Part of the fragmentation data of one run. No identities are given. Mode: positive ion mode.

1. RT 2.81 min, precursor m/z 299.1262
Ion m/z  Abundance
270.929  8
252.918  9
188.995  12
188.005  3
187.001  100
153.013  8
130.939  49
57.071  8

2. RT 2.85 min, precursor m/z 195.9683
Ion m/z  Abundance
195.968  10
190.963  32
179.991  6
172.952  100
168.065  9
154.942  34
150.055  5
140.071  4
136.931  11
98.985  59

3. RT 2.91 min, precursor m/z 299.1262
Ion m/z  Abundance
270.928  7
252.919  18
243.062  6
188.996  14
188.004  9
187.001  100
153.013  11
132.934  7
130.939  48
57.071  7

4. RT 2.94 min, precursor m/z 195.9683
Ion m/z  Abundance
195.968  9
190.963  31
179.991  5
172.952  100
168.065  9
154.942  33
150.055  6
137.034  4
136.931  11
98.985  52

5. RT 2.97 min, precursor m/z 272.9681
Ion m/z  Abundance
272.968  65
254.958  68
236.947  6
193.002  58
190.963  8
174.992  100
172.952  31
156.981  19
154.942  23
136.931  13

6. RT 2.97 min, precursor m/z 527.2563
Ion m/z  Abundance
366.187  42
350.901  49
350.163  23
349.158  100
348.176  72
331.148  36
303.155  61
278.124  42
260.113  31
188.092  28

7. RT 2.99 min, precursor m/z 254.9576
Ion m/z  Abundance
238.980  9
229.106  16
228.102  100
211.094  5
210.091  36
183.100  7
182.097  44
176.961  5
174.991  12
172.952  6

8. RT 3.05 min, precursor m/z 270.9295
Ion m/z  Abundance
270.929  38
254.958  100
252.919  59
193.002  41
190.963  10
174.991  74
172.952  40
156.981  14
154.942  31
136.931  16

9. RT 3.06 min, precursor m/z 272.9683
Ion m/z  Abundance
272.968  69
255.961  4
254.958  64
193.002  84
190.963  16
174.991  100
172.952  40
156.981  11
154.942  13
136.931  5

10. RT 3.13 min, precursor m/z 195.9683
Ion m/z  Abundance
195.968  10
190.963  35
172.952  100
168.065  11
154.942  26
152.071  5
140.071  5
136.931  8
122.060  4
98.985  43

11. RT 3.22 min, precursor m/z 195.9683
Ion m/z  Abundance
195.968  11
190.963  19
172.952  100
168.066  14
154.942  77
150.055  10
140.070  7
137.034  7
136.931  33
98.985  49

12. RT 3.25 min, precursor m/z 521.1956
Ion m/z  Abundance
521.196  100
450.176  3
449.175  10
319.121  2
318.116  11
246.095  2

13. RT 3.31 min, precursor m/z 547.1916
Ion m/z  Abundance
547.192  100
530.181  1
529.185  7
477.171  2
476.173  2
475.171  13
439.149  2
344.114  4
326.103  2
318.116  2

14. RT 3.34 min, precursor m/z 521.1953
Ion m/z  Abundance
521.196  100
450.177  2
449.174  10
319.119  2
318.116  11
246.096  1

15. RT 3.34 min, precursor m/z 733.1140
Ion m/z  Abundance
690.150  5
662.657  6
631.765  6
539.163  11
538.170  35
537.160  100
519.147  19
466.141  5
465.136  9
447.128  8

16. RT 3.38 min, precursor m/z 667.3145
Ion m/z  Abundance
373.171  16
349.159  30
331.150  19
319.162  25
303.160  20
302.134  54
278.124  16
239.103  15
190.118  53
173.092  100

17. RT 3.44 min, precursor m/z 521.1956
Ion m/z  Abundance
521.196  100
450.178  3
449.174  9
319.120  2
318.116  11
246.096  1

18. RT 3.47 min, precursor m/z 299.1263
Ion m/z  Abundance
252.918  12
188.996  12
188.004  8
187.001  100
153.013  10
132.934  4
130.939  52
57.071  7

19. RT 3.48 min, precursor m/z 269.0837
Ion m/z  Abundance
252.919  100
234.908  11
172.952  12
168.066  4
154.942  8
144.066  3
138.055  13
136.931  5
126.055  3

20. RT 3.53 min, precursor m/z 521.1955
Ion m/z  Abundance
521.196  100
450.176  3
449.175  11
319.120  2
318.116  13
246.096  2

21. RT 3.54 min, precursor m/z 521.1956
Ion m/z  Abundance
463.068  13
451.182  21
450.180  100
319.118  60
318.116  29
272.972  15
237.812  14
153.926  11
75.992  12
69.998  11

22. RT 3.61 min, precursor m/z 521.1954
Ion m/z  Abundance
521.195  100
450.178  3
449.174  11
319.119  3
318.116  14
246.096  2

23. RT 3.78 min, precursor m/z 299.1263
Ion m/z  Abundance
252.919  7
243.064  6
188.997  13
188.004  8
187.001  100
153.014  7
132.935  6
130.939  53
57.071  8

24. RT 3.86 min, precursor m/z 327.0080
Ion m/z  Abundance
325.116  5
246.989  3
228.978  10
176.989  5
174.992  27
98.985  100
82.066  4

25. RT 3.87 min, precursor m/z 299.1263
Ion m/z  Abundance
270.929  3
252.918  5
243.063  5
188.997  12
188.004  7
187.001  100
153.013  10
132.934  5
130.939  49
57.071  8

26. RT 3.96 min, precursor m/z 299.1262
Ion m/z  Abundance
270.929  3
252.918  6
243.063  6
188.997  13
188.004  8
187.001  100
153.013  10
132.934  7
130.939  49
57.071  6

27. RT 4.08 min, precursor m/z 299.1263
Ion m/z  Abundance
270.930  3
252.919  5
243.063  3
188.997  13
188.004  7
187.001  100
153.013  10
132.935  5
130.939  50
57.071  8

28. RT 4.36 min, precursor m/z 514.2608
Ion m/z  Abundance
354.194  13
353.193  38
336.184  24
335.181  100
318.173  12
317.171  57
260.113  36
232.118  11
188.092  24
162.076  26

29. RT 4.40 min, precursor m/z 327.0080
Ion m/z  Abundance
246.989  4
228.978  11
176.989  6
174.992  26
98.985  100

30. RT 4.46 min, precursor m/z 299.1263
Ion m/z  Abundance
252.918  5
188.997  16
188.003  6
187.001  100
153.014  12
130.939  44
57.071  6

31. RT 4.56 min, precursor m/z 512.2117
Ion m/z  Abundance
512.212  100
503.699  12
432.178  50
431.677  72
423.171  14
422.672  13
409.165  12
347.203  26
175.119  27
162.076  12

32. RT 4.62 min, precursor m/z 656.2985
Ion m/z  Abundance
478.218  15
477.218  29
350.164  25
349.160  100
331.149  50
303.155  45
278.123  31
260.113  21
218.114  42
147.076  53

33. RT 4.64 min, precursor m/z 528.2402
Ion m/z  Abundance
368.174  11
367.170  44
350.165  23
349.161  100
303.154  10
260.113  14
232.117  8
188.092  52
162.076  5
138.055  5

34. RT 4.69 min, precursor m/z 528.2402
Ion m/z  Abundance
369.178  14
368.175  45
367.173  23
351.167  19
350.164  100
349.161  39
304.160  7
261.116  16
189.094  16
188.092  49

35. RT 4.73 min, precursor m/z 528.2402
Ion m/z  Abundance
368.174  12
367.171  51
350.164  26
349.161  100
303.155  11
260.113  18
232.118  12
206.102  7
188.092  53
162.076  6

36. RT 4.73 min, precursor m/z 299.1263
Ion m/z  Abundance
188.996  11
188.005  7
187.001  100
153.014  8
130.939  50
57.071  3

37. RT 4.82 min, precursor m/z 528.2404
Ion m/z  Abundance
368.174  12
367.171  44
350.164  23
349.161  100
303.155  14
260.113  18
232.118  11
206.102  8
189.095  6
188.092  46

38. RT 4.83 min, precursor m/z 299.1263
Ion m/z  Abundance
188.998  9
188.004  8
187.001  100
153.014  8
132.935  6
130.939  48
57.071  7

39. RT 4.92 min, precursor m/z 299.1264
Ion m/z  Abundance
243.064  5
188.996  10
188.004  3
187.001  100
153.013  7
130.939  41
57.071  6

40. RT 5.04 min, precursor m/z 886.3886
Ion m/z  Abundance
727.321  32
726.323  80
378.169  58
377.166  75
350.164  37
303.139  37
302.135  89
249.127  28
248.124  95
173.092  100

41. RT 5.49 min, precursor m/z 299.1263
Ion m/z  Abundance
243.063  3
188.997  14
188.005  4
187.001  100
153.014  10
132.935  3
130.939  55
57.071  10

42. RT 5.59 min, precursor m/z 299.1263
Ion m/z  Abundance
243.062  5
188.996  9
188.004  6
187.001  100
153.013  11
132.935  5
130.939  51
57.071  7

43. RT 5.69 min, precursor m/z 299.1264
Ion m/z  Abundance
188.997  11
188.004  7
187.001  100
153.014  7
132.935  8
130.939  48
57.071  8

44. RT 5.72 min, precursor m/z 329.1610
Ion m/z  Abundance
312.886  24
176.989  14
174.992  20
162.076  5
98.985  100
72.045  6

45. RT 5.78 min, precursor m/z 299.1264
Ion m/z  Abundance
188.996  11
188.004  5
187.001  100
153.013  7
130.939  45
57.071  7

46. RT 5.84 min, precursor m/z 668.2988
Ion m/z  Abundance
391.182  23
349.161  27
331.151  9
321.149  21
320.145  65
303.154  21
278.122  21
232.118  9
191.103  100
173.092  20

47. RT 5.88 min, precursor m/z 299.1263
Ion m/z  Abundance
243.064  6
188.997  13
188.004  4
187.001  100
153.014  10
132.934  6
130.939  49
57.071  6

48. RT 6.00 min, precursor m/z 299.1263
Ion m/z  Abundance
188.996  10
188.004  7
187.001  100
153.013  11
132.934  3
130.939  48
57.071  6

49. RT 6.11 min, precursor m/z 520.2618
Ion m/z  Abundance
422.788  3
303.138  6
302.134  34
299.060  4
284.121  3
248.160  16
239.103  18
230.151  4
174.096  10
173.092  100

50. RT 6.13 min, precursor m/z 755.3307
Ion m/z  Abundance
407.177  47
349.160  40
331.152  29
303.155  26
302.134  87
279.137  18
278.135  85
232.118  17
188.092  17
173.092  100

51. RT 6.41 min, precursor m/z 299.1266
Ion m/z  Abundance
243.065  6
188.996  10
188.004  9
187.001  100
153.014  9
130.939  47
57.071  9

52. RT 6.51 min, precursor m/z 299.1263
Ion m/z  Abundance
188.997  14
188.004  8
187.001  100
153.013  9
130.939  52
57.071  7

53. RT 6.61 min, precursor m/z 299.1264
Ion m/z  Abundance
188.997  11
187.001  100
153.013  10
132.935  3
130.939  47
57.071  7

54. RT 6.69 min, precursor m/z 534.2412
Ion m/z  Abundance
374.179  6
303.136  20
302.135  28
263.143  25
262.140  21
240.106  20
239.103  6
174.096  41
173.092  100
128.070  6

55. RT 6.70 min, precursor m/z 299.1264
Ion m/z  Abundance
188.996  13
188.004  9
187.001  100
153.014  10
130.939  52
57.071  8

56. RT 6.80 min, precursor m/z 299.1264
Ion m/z  Abundance
243.064  6
188.996  12
188.004  6
187.001  100
153.013  9
132.935  5
130.939  53
57.071  7

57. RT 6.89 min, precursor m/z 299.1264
Ion m/z  Abundance
188.997  14
188.004  9
187.001  100
153.014  11
132.934  6
130.939  50
57.071  8

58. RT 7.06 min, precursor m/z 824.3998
Ion m/z  Abundance
824.399  100
813.567  3
806.393  4
570.311  2
476.245  4
459.222  2
427.244  2
403.662  2
347.205  4
175.119  16

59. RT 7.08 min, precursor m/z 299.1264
Ion m/z  Abundance
243.064  5
188.997  11
188.004  7
187.001  100
153.013  10
132.934  5
130.939  49
57.071  7

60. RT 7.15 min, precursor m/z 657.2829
Ion m/z  Abundance
479.207  66
350.164  100
349.161  88
332.153  52
331.150  50
304.158  58
303.155  65
278.123  39
219.098  47
188.092  31

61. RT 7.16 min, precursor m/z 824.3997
Ion m/z  Abundance
824.400  100
807.392  4
495.452  1
476.247  3
435.367  1
413.216  1
347.205  9
330.179  2
175.119  15
173.093  3

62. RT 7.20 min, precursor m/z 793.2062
Ion m/z  Abundance
697.230  10
696.236  39
695.230  100
250.804  6
228.024  6
177.967  5
80.906  5

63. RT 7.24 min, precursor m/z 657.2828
Ion m/z  Abundance
479.207  64
350.164  100
349.160  84
332.153  55
331.150  47
304.158  54
303.155  59
278.123  37
260.113  34
219.098  43

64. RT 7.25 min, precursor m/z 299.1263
Ion m/z  Abundance
243.063  3
188.997  14
188.004  7
187.001  100
153.013  12
132.934  5
130.939  50
57.071  8

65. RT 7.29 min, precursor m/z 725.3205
Ion m/z  Abundance
377.167  48
373.173  20
349.161  33
331.151  28
303.159  29
302.135  68
260.114  19
248.124  100
188.092  18
173.092  89

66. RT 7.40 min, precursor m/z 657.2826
Ion m/z  Abundance
496.214  27
478.201  38
350.164  28
349.161  100
331.150  57
303.155  58
278.123  38
232.118  20
219.097  35
188.092  26

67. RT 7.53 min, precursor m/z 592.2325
Ion m/z  Abundance
592.233  100
521.194  17
389.154  4
212.122  3
154.948  3
76.908  3
75.947  3

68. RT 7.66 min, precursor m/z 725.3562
Ion m/z  Abundance
373.172  20
350.164  19
349.160  27
331.151  22
303.133  31
302.134  62
249.164  34
248.161  59
174.096  29
173.092  100

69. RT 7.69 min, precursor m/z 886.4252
Ion m/z  Abundance
726.365  34
725.357  56
707.342  23
632.277  18
377.203  44
373.172  27
349.162  27
302.135  100
248.161  64
173.092  78

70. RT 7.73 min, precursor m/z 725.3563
Ion m/z  Abundance
350.165  18
349.161  23
304.135  22
303.135  34
302.134  62
249.164  28
248.160  55
175.096  22
174.096  33
173.092  100

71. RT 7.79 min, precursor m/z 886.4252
Ion m/z  Abundance
726.360  33
725.357  49
707.344  31
377.203  33
373.172  24
349.161  34
331.150  25
302.135  100
248.161  75
173.092  83

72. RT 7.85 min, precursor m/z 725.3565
Ion m/z  Abundance
378.205  19
350.164  20
349.160  18
331.150  19
303.134  42
302.135  55
249.163  27
248.161  66
174.096  33
173.092  100

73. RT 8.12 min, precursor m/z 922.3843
Ion m/z  Abundance
922.387  100
763.296  3
762.321  4
761.314  8
739.341  4
661.254  11
633.263  2
550.225  6
262.141  3
173.093  4

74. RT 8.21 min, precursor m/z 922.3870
Ion m/z  Abundance
922.387  100
763.304  4
762.327  5
761.320  11
739.340  4
661.253  12
558.204  4
550.220  6
302.136  5
262.141  4

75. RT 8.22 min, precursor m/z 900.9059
Ion m/z  Abundance
740.338  47
739.335  38
392.185  29
391.182  70
373.172  29
349.160  32
331.150  28
302.135  88
262.140  100
173.092  90

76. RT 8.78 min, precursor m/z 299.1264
Ion m/z  Abundance
243.064  4
188.997  11
188.004  8
187.001  100
153.013  9
132.935  4
130.939  53
57.071  3

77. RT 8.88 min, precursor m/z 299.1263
Ion m/z  Abundance
243.063  5
188.997  11
188.004  7
187.001  100
153.014  10
132.934  5
130.939  48
57.071  7

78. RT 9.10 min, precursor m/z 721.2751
Ion m/z  Abundance
721.274  100
677.947  2
593.239  2
592.233  10
546.228  3
518.195  12
336.157  2
302.135  3
280.258  2
129.893  2

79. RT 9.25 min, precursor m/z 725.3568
Ion m/z  Abundance
373.171  20
350.163  20
349.162  24
331.151  20
303.138  23
302.135  47
249.164  32
248.161  40
174.096  26
173.092  100

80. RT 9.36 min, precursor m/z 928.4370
Ion m/z  Abundance
726.359  31
725.360  38
707.344  31
377.202  38
373.171  33
349.159  31
331.150  27
302.135  100
248.161  67
173.092  89

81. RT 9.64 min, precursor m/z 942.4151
Ion m/z  Abundance
740.339  26
739.335  42
721.324  22
391.182  68
373.172  29
349.160  32
331.150  26
302.134  83
262.140  100
173.092  79

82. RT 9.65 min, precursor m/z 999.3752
Ion m/z  Abundance
999.376  54
927.352  8
705.248  19
704.248  40
523.202  5
522.198  30
521.195  100
502.173  10
501.169  29
449.174  6

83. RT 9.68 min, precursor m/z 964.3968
Ion m/z  Abundance
964.397  100
893.360  3
762.320  5
761.319  11
704.266  5
703.265  11
675.271  6
593.238  3
592.234  9
546.227  3

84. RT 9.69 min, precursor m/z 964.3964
Ion m/z  Abundance
894.366  27
763.322  38
762.319  81
705.270  34
704.264  100
703.267  42
676.273  33
593.235  52
592.235  34
558.201  27

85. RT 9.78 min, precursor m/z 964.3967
Ion m/z  Abundance
964.398  100
947.382  3
893.361  4
762.322  5
761.317  9
704.267  5
703.265  12
675.270  6
592.234  9
546.226  3

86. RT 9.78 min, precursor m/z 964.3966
Ion m/z  Abundance
894.366  39
763.321  39
762.320  100
761.318  27
705.273  28
704.265  94
703.267  34
676.277  37
593.239  53
592.234  35

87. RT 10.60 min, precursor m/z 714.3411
Ion m/z  Abundance
535.261  23
350.163  7
349.161  44
331.150  18
303.155  18
278.123  8
276.156  27
260.113  16
205.118  100
162.076  7

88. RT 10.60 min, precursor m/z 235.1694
Ion m/z  Abundance
235.169  100
213.923  10
211.941  2
195.969  8
193.930  3
190.963  3
179.107  7
172.952  11
154.941  3
57.071  4

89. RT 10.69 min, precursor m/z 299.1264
Ion m/z  Abundance
188.997  15
188.004  3
187.001  100
153.013  9
130.939  47
57.071  9

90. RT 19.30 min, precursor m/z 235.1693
Ion m/z  Abundance
235.169  100
213.923  7
211.941  3
195.968  9
193.930  4
190.963  4
179.107  6
172.952  13
154.942  3
57.071  3

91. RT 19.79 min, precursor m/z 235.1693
Ion m/z  Abundance
235.169  100
213.923  6
211.941  3
195.968  9
193.930  4
190.963  4
179.107  7
172.952  13
154.942  3
57.071  3

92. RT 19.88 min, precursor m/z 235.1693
Ion m/z  Abundance
235.169  100
213.923  7
211.940  2
195.969  8
193.930  4
190.963  4
179.107  7
172.952  13
154.942  3
57.071  4

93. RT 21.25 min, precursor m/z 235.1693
Ion m/z  Abundance
235.169  100
213.923  7
211.941  3
195.969  9
193.930  4
190.963  4
179.107  6
172.952  12
154.942  3
57.071  4

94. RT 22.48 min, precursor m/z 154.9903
Ion m/z  Abundance
133.975  5
131.974  27
128.071  5
115.964  20
113.964  100
110.072  9
97.992  11
90.948  12
72.938  26
56.966  16

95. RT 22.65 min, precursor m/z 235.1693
Ion m/z  Abundance
235.169  100
213.923  6
211.940  2
195.969  7
193.930  3
190.963  4
179.107  7
172.952  11
154.942  3
57.071  3

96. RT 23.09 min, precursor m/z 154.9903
Ion m/z  Abundance
133.975  4
131.974  26
128.071  5
115.964  19
113.964  100
110.072  7
97.992  12
90.948  12
72.938  26
56.966  20

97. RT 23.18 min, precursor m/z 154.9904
Ion m/z  Abundance
133.975  4
131.974  25
128.071  4
115.964  19
113.964  100
110.072  9
97.992  12
90.948  11
72.938  24
56.966  19

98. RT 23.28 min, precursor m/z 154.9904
Ion m/z  Abundance
133.975  4
131.974  24
128.071  5
115.964  20
113.964  100
110.072  7
97.992  11
90.948  11
72.938  24
56.966  18

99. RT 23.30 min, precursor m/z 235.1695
Ion m/z  Abundance
235.169  100
213.923  6
211.941  3
195.969  8
193.930  3
190.963  4
179.107  7
172.952  12
154.941  3
57.071  4

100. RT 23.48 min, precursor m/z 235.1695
Ion m/z  Abundance
235.169  100
213.923  6
211.941  2
195.969  7
193.930  3
190.963  3
179.107  7
172.952  11
154.942  2
57.071  4

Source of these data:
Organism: Clostridium difficile
Mass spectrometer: UHPLC dionex 3000- qExactive Focus
Study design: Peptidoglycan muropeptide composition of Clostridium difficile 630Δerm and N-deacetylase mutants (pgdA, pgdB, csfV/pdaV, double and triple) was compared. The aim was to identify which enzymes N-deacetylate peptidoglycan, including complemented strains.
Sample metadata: medium: sporulation medium; material: peptidoglycan muropeptides from vegetative cells; time: 6 h exponential growth; strain: 630Δerm
Dataset: 2020 LCMS CdifficilePGs deacetylation
